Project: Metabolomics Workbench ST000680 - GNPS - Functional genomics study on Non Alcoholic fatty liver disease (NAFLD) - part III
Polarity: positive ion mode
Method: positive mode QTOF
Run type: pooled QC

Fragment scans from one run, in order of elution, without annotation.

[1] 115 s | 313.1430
59.0624 2
91.0547 85
91.0714 11
95.0902 2
121.0287 2
133.1059 3
149.0222 100
205.0853 43
212.1345 4
220.1170 12
235.1526 28
295.2476 8
296.2596 4

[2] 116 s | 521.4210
184.0718 5
213.0501 9
259.0092 15
313.1156 8
314.1203 9
391.2871 8
391.3518 8
401.1844 8
401.2021 21
409.1817 6
448.1970 25
461.2035 6
462.2410 6
465.1790 51
467.3923 17
476.2998 5
485.3888 20
503.3358 8
503.4118 64
504.2559 71
510.3564 9
521.4174 100

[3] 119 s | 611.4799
59.0650 3
278.2171 4
279.2273 4
280.2351 8
297.2349 3
374.3398 3
389.3443 6
404.3679 3
510.3596 17
522.4241 4
522.4526 4
540.4504 8
549.2982 4
551.2778 2
551.3474 2
558.4595 31
575.4746 6
576.3801 5
576.4720 100
593.4604 5
593.8857 3
594.4811 61

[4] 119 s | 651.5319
59.0627 8
163.1190 2
184.0714 5
219.1745 4
474.2665 2
483.1369 1
539.2041 2
591.2883 3
591.3192 1
595.2515 6
595.2840 4
615.1752 1
649.3507 2
651.5310 100

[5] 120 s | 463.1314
59.0616 4
133.0118 5
149.0470 8
167.0595 8
190.9986 8
207.0319 42
223.0636 70
241.0822 6
248.9940 8
265.0134 5
265.0289 8
266.9991 23
281.0517 100
297.0809 45
297.0993 21
301.1360 6
341.0194 10
355.0715 30
371.1010 37
371.1237 5
414.7879 5
445.1215 9

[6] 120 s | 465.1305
149.0477 26
195.0405 21
207.0250 42
208.0334 43
213.0570 53
223.0615 85
224.0643 58
225.0558 38
235.1465 32
237.1593 18
241.0660 19
259.0150 85
281.0487 25
282.0563 25
283.0424 45
283.0579 89
299.0811 73
373.0935 100
447.3669 41
448.2348 89
448.3558 59
465.1356 65

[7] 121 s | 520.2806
171.1169 3
184.0739 7
227.0484 2
231.0821 2
313.1210 19
433.1564 2
447.1954 36
502.3296 3
503.2558 100
520.2839 23

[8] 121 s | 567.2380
59.0623 10
441.1912 1
485.1383 1
507.2756 2
507.3360 2
508.3745 1
509.3814 9
509.3964 5
510.3543 2
526.2126 2
526.2455 5
531.4545 2
532.4327 1
550.4510 1
567.2412 100

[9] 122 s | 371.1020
59.0626 15
73.0462 20
207.1657 8
223.1467 6
248.9887 6
250.9621 44
266.9909 42
267.0161 6
268.9836 3
281.0493 21
330.2479 29
336.2965 10
354.3048 14
355.0727 100
355.1002 11
371.1052 77

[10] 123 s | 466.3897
207.0331 2
245.2171 3
255.2340 4
259.0108 4
279.2313 17
282.0525 4
283.2278 3
284.0513 3
291.2288 4
305.2452 4
319.2653 4
326.9643 3
385.3510 6
389.3460 10
403.3566 100
405.3737 3
413.3434 52
415.0462 4
431.0694 6
431.3552 71
449.3611 42
466.3917 51

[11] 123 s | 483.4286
89.0611 15
90.0634 4
133.0859 24
134.0880 7
177.1122 10
178.1163 5
195.1219 4
223.0641 3
224.0638 4
226.0643 3
282.0529 3
283.0522 8
283.1757 100
284.0526 6
284.1792 85
298.0805 4
300.0781 6
358.0690 5
374.1021 5
448.1257 3
466.1296 8
466.3841 56

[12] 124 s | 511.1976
86.0955 2
104.1072 16
105.1106 4
125.0001 3
184.0727 66
185.0769 17
328.2960 5
455.1360 53
492.3409 4
493.3495 34
511.1983 100
